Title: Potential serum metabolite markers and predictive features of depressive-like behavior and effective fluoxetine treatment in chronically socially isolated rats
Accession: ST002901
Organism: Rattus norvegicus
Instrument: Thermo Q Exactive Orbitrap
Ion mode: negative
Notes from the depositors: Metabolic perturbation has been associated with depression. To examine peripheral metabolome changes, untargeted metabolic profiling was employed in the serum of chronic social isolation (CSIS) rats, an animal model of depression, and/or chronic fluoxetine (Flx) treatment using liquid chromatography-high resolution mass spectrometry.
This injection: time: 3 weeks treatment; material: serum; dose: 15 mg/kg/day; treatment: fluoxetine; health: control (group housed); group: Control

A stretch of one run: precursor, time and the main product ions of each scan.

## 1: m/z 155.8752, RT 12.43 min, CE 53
# moderate (8–33 %)
76.9618; 92.0610; 69.1541; 54.5513; 55.3657; 58.8752
# major (> 33 %)
57.9756

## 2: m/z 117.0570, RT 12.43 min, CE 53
# major (> 33 %)
99.9269; 71.0506; 73.0298; 63.0222

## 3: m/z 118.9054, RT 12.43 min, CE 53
# major (> 33 %)
56.3539; 59.0137; 63.6920; 57.2691

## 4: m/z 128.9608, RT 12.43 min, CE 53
# major (> 33 %)
89.1165; 100.0220; 98.3496; 102.1755

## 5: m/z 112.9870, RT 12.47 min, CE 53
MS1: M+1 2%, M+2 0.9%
# moderate (8–33 %)
74.8715; 85.0299; 91.3135; 98.7465; 77.6963; 68.6784; 58.1990
# major (> 33 %)
68.9958

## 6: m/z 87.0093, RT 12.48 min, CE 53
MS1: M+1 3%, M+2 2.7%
# moderate (8–33 %)
55.3756; 72.9329; 60.3233; 70.6982; 63.3007; 64.9001
# major (> 33 %)
87.0095

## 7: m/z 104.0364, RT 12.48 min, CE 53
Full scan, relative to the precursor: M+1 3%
# moderate (8–33 %)
94.9754
# major (> 33 %)
74.0249; 104.0366; 72.0092

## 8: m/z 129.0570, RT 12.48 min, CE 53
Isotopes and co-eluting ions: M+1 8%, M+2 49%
# major (> 33 %)
114.0210; 85.0664; 113.0369; 67.0425; 99.9221

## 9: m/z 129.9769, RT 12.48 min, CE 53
# moderate (8–33 %)
87.5813; 103.5330; 52.3829; 53.5763; 51.4394
# major (> 33 %)
61.9882

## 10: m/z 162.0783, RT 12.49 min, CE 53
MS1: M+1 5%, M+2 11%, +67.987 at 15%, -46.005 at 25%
# moderate (8–33 %)
94.2477; 85.3359; 52.7708; 50.1792
# major (> 33 %)
162.0787; 91.9750; 96.5395; 147.2390; 144.0682

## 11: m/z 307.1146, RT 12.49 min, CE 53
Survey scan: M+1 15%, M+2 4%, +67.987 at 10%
# major (> 33 %)
145.0631; 112.1419; 101.9507; 56.9816

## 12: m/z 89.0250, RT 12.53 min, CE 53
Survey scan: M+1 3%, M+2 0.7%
# minor (≤ 8 %)
71.0141; 87.0094
# major (> 33 %)
89.0251

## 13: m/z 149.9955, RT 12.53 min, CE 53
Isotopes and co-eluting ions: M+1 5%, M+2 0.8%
# major (> 33 %)
149.9962; 130.9542; 132.1141; 52.0456

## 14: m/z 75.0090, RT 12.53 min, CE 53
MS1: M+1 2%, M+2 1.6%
# moderate (8–33 %)
63.1845; 58.4283; 58.0342; 54.0912
# major (> 33 %)
75.0090

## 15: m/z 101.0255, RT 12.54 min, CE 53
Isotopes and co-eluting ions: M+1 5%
# major (> 33 %)
73.0296; 59.0137; 71.0137

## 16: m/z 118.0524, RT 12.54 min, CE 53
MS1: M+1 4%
# moderate (8–33 %)
118.0518; 81.9051; 110.0513
# major (> 33 %)
74.0249; 72.0092

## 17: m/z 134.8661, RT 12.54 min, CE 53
# minor (≤ 8 %)
127.8550
# moderate (8–33 %)
89.0253
# major (> 33 %)
134.8667; 75.0089

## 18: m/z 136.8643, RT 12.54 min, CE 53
# moderate (8–33 %)
120.9469
# major (> 33 %)
93.0354; 92.0482; 136.8641; 119.0184

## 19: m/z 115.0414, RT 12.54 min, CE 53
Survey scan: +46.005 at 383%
# major (> 33 %)
78.6855; 62.9133; 73.9327; 67.3980; 67.6166; 108.6492; 61.7344; 56.8718

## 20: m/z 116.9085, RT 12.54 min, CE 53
# major (> 33 %)
99.9267; 71.0507; 80.8668; 82.2548; 88.1647; 62.1408; 65.3371; 61.4777

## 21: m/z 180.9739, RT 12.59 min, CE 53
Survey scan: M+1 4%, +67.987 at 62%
# major (> 33 %)
135.0746; 144.8946; 100.4075; 92.3525; 66.5597

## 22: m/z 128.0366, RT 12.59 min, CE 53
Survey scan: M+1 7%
# moderate (8–33 %)
95.8034; 114.9864; 53.7530
# major (> 33 %)
128.0365

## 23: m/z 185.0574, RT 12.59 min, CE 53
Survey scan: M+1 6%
# moderate (8–33 %)
91.9751; 113.0247
# major (> 33 %)
141.0682; 82.0302; 185.0573

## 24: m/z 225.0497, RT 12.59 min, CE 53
# moderate (8–33 %)
59.0219; 57.0661
# major (> 33 %)
225.0495; 72.0092; 181.0614; 89.0252; 73.0964; 193.8150; 68.9958

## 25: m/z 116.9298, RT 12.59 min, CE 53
# moderate (8–33 %)
67.0940
# major (> 33 %)
99.9269; 116.9296; 73.0294; 77.9005

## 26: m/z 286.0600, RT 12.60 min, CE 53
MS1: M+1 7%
# moderate (8–33 %)
176.0479; 250.1418; 185.9924; 147.9907
# major (> 33 %)
79.9576; 124.0086

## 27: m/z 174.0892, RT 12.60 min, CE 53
# minor (≤ 8 %)
128.8354; 50.0933; 61.7239; 67.4966; 83.4016
# moderate (8–33 %)
131.0836
# major (> 33 %)
61.9883

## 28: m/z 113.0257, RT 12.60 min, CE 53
# moderate (8–33 %)
85.0303; 81.2654; 56.5759; 67.1956; 61.7524; 53.6284
# major (> 33 %)
68.9958

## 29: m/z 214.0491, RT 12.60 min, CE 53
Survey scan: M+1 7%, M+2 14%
# moderate (8–33 %)
91.9742; 109.0447; 82.1058; 59.0666
# major (> 33 %)
78.9594

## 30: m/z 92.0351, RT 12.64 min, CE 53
# minor (≤ 8 %)
67.9930; 64.0542; 63.1105; 63.2258; 84.7290
# moderate (8–33 %)
59.7293
# major (> 33 %)
92.0352

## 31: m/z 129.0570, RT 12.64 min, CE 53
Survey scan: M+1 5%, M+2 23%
# major (> 33 %)
84.9437; 124.8641; 65.0928; 129.0579

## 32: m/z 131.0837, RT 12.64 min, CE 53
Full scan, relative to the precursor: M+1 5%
# minor (≤ 8 %)
114.0214; 91.9738; 85.0668; 83.0619; 94.8974; 91.9793
# major (> 33 %)
131.0839

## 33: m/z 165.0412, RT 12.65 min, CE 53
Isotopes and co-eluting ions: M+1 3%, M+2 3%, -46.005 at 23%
# moderate (8–33 %)
83.0005; 131.2739; 87.3905; 102.1913; 50.8198; 71.4747; 58.1065; 67.7047; 50.1709; 51.7124
# major (> 33 %)
75.0090; 165.0417

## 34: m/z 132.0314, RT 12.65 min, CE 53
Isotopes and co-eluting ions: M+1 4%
# moderate (8–33 %)
121.4439; 95.7810; 91.8713; 86.1891
# major (> 33 %)
88.0409; 115.0052

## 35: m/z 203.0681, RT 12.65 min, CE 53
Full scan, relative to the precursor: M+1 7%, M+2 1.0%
# major (> 33 %)
129.0395; 74.0249; 186.0605; 105.0467; 91.9749; 153.8530

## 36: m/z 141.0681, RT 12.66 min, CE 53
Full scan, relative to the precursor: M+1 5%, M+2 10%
# moderate (8–33 %)
51.3575
# major (> 33 %)
141.0680; 112.1211; 63.9970; 89.4226

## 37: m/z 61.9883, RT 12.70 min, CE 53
# major (> 33 %)
61.9883

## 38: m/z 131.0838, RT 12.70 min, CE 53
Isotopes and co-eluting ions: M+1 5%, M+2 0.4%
# moderate (8–33 %)
91.9742; 74.4077; 94.5309; 84.6834
# major (> 33 %)
88.0412

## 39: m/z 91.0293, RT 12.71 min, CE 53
# moderate (8–33 %)
77.8383; 59.4085
# major (> 33 %)
91.0293

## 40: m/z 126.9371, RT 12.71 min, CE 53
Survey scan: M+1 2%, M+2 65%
# moderate (8–33 %)
52.2669
# major (> 33 %)
82.9463

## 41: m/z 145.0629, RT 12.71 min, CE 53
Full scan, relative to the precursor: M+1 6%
# major (> 33 %)
127.0525; 134.1714; 80.9340; 78.9436

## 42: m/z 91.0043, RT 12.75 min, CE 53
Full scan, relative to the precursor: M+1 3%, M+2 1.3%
# major (> 33 %)
56.8411; 66.7828; 67.1946

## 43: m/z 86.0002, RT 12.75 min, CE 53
# moderate (8–33 %)
67.7232; 67.4551
# major (> 33 %)
86.0002

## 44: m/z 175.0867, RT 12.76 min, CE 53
# minor (≤ 8 %)
74.0248; 131.0476; 91.9743; 87.0570; 126.0161
# moderate (8–33 %)
131.0838
# major (> 33 %)
132.0877

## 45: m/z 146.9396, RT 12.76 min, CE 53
# major (> 33 %)
87.0092; 91.9760; 124.0483; 123.9469; 85.9809; 53.9000; 97.0091

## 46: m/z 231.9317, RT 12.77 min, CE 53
# major (> 33 %)
131.0835; 99.9267; 193.1500; 150.9152; 50.9319

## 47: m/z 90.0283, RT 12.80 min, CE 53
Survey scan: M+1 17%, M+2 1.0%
# minor (≤ 8 %)
76.0906; 81.9351
# major (> 33 %)
90.0285

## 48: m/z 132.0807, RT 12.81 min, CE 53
# moderate (8–33 %)
80.0366; 128.1364; 71.0143
# major (> 33 %)
88.0411

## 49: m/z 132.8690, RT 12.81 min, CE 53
# moderate (8–33 %)
115.0050; 71.0140; 124.0855
# major (> 33 %)
132.8691

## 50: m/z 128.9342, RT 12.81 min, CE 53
# major (> 33 %)
88.9091; 72.1328; 67.6202; 112.8279

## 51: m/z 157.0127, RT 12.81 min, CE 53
# moderate (8–33 %)
81.6077; 57.3555; 71.3543; 148.5164; 54.3500; 87.5144; 129.8886; 125.5635; 52.7763; 65.7084
# major (> 33 %)
89.0251; 91.9742

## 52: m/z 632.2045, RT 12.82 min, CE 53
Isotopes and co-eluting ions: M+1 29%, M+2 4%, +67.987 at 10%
# major (> 33 %)
605.3635; 466.8710; 109.1128; 220.8575; 360.8741; 58.0295; 128.1170

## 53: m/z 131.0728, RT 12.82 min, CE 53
# major (> 33 %)
83.0620; 85.0664; 113.0729; 81.8937

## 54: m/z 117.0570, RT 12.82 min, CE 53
# major (> 33 %)
99.9268; 117.0580; 91.9748

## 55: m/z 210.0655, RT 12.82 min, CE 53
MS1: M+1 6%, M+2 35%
# major (> 33 %)
96.8474; 91.9768; 105.0010; 68.9998

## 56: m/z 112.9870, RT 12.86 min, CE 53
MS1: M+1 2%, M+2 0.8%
# moderate (8–33 %)
77.7604; 92.8718; 102.3746; 89.3738; 67.3791; 54.6266; 58.6573; 59.5441; 56.0799; 53.6723
# major (> 33 %)
68.9957

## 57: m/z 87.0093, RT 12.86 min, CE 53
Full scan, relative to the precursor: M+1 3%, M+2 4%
# moderate (8–33 %)
83.1837; 69.6357; 56.5450; 62.8906; 51.0757
# major (> 33 %)
87.0094

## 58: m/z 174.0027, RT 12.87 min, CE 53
# moderate (8–33 %)
61.9883
# major (> 33 %)
131.0839

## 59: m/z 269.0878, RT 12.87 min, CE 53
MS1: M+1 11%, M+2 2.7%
# moderate (8–33 %)
115.9760; 97.9863; 174.7975
# major (> 33 %)
89.0252

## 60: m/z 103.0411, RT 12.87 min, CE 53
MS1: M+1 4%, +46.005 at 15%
# major (> 33 %)
74.0250; 72.0092; 75.0103; 56.8825

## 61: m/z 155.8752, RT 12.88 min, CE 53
# moderate (8–33 %)
90.1787; 142.7808; 73.0713
# major (> 33 %)
57.9756; 155.8756

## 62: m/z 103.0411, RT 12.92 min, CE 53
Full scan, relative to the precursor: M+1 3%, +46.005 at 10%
# moderate (8–33 %)
76.9265; 75.0953
# major (> 33 %)
103.0413; 59.0137; 57.0344; 73.0296

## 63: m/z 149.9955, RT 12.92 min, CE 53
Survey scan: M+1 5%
# major (> 33 %)
131.8395; 62.9413; 51.9114

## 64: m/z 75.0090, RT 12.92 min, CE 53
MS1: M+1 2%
# minor (≤ 8 %)
62.1520
# moderate (8–33 %)
72.9937; 56.2006; 62.5545
# major (> 33 %)
75.0090

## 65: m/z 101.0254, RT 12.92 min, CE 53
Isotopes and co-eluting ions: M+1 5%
# major (> 33 %)
73.0298; 101.0253; 59.0138; 70.0132; 85.1163

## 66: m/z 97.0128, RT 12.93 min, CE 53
# major (> 33 %)
78.9594; 70.5977; 66.7632; 59.4949

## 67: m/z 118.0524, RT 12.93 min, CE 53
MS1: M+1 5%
# moderate (8–33 %)
91.9733; 60.9966
# major (> 33 %)
74.0249; 72.0091

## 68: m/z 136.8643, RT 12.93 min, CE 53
# moderate (8–33 %)
126.0081; 73.9043
# major (> 33 %)
93.0356; 136.8643

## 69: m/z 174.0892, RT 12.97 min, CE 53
# minor (≤ 8 %)
89.0257; 91.9761; 51.0008; 63.0879
# major (> 33 %)
61.9882; 131.0838

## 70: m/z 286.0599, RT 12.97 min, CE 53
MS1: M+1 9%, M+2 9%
# moderate (8–33 %)
271.3261
# major (> 33 %)
79.9577; 124.0088; 91.9756

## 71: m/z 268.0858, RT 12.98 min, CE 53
# moderate (8–33 %)
132.9038; 71.9990; 59.0804
# major (> 33 %)
268.0867; 149.0286; 167.0391; 89.0075; 91.9761

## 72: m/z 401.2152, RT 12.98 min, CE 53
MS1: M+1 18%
# moderate (8–33 %)
173.1052; 139.0897; 235.0478
# major (> 33 %)
401.2161; 131.0839

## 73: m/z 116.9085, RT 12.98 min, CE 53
# major (> 33 %)
99.9268; 71.0503; 73.0296; 91.9740; 59.0136

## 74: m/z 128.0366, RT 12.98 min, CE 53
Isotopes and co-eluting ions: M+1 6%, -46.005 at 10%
# major (> 33 %)
128.0367; 91.9751; 75.3910; 126.3920; 100.5210; 65.4394; 102.2874; 57.0862; 120.7414

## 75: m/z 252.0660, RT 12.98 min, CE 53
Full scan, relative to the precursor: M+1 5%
# moderate (8–33 %)
80.9658; 124.0090; 148.1550; 165.0489; 91.0175; 67.0527; 64.9993
# major (> 33 %)
79.9576; 252.0666

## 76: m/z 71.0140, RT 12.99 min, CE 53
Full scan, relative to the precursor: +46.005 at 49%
# major (> 33 %)
71.0138; 54.8035

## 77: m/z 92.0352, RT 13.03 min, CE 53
# moderate (8–33 %)
80.9806; 85.9398
# major (> 33 %)
92.0353

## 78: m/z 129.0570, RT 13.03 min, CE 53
# major (> 33 %)
112.8469; 91.9733; 115.1468; 64.9218; 64.9979; 83.9593; 103.0777; 101.1246; 105.0093; 104.0150; 84.9440

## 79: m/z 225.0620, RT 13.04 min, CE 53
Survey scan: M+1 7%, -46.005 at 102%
# major (> 33 %)
91.9757; 52.9383; 130.8286; 104.0584; 51.0119

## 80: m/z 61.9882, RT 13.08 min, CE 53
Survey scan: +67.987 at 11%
# major (> 33 %)
61.9883

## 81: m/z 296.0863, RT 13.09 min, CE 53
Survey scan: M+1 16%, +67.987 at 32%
# major (> 33 %)
56.6091; 97.1341; 54.1401; 57.6200; 73.3392; 74.8996; 64.7127; 62.7857

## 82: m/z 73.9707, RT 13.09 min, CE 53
# major (> 33 %)
73.9709; 57.6087; 59.0772; 57.6870; 67.3731; 70.6205

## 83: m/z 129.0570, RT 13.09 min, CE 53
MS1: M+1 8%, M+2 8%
# major (> 33 %)
85.0664; 115.7969; 71.4351; 109.9278; 111.2756; 102.6750; 53.1126; 67.1978

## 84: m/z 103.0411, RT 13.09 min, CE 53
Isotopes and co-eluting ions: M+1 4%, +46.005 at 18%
# major (> 33 %)
82.9146; 72.4071; 89.2549; 62.8823; 57.1186; 52.9421

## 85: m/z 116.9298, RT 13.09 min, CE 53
# major (> 33 %)
99.9268; 116.9300; 64.6020; 91.6067; 80.2678; 67.8695; 79.5425

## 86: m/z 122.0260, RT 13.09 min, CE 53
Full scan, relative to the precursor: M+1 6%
# major (> 33 %)
94.0305; 56.7525; 96.5610; 53.3000; 60.7176; 59.4284

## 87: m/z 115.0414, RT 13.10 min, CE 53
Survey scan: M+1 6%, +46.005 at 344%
# major (> 33 %)
102.5154; 60.6158; 63.9041; 51.3098; 62.1410; 74.7001; 50.0885

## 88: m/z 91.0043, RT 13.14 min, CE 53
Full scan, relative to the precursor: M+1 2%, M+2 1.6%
# major (> 33 %)
75.3362; 52.5001; 57.3649; 85.7816; 68.8157

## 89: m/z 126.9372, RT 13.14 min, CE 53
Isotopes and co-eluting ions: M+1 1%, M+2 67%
# moderate (8–33 %)
110.4359; 116.9430
# major (> 33 %)
82.9465

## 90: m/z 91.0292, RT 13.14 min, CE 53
# moderate (8–33 %)
51.0477; 51.3737; 65.9642
# major (> 33 %)
91.0295

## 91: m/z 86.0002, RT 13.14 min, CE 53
# moderate (8–33 %)
64.7227; 79.9934; 80.5591
# major (> 33 %)
86.0003
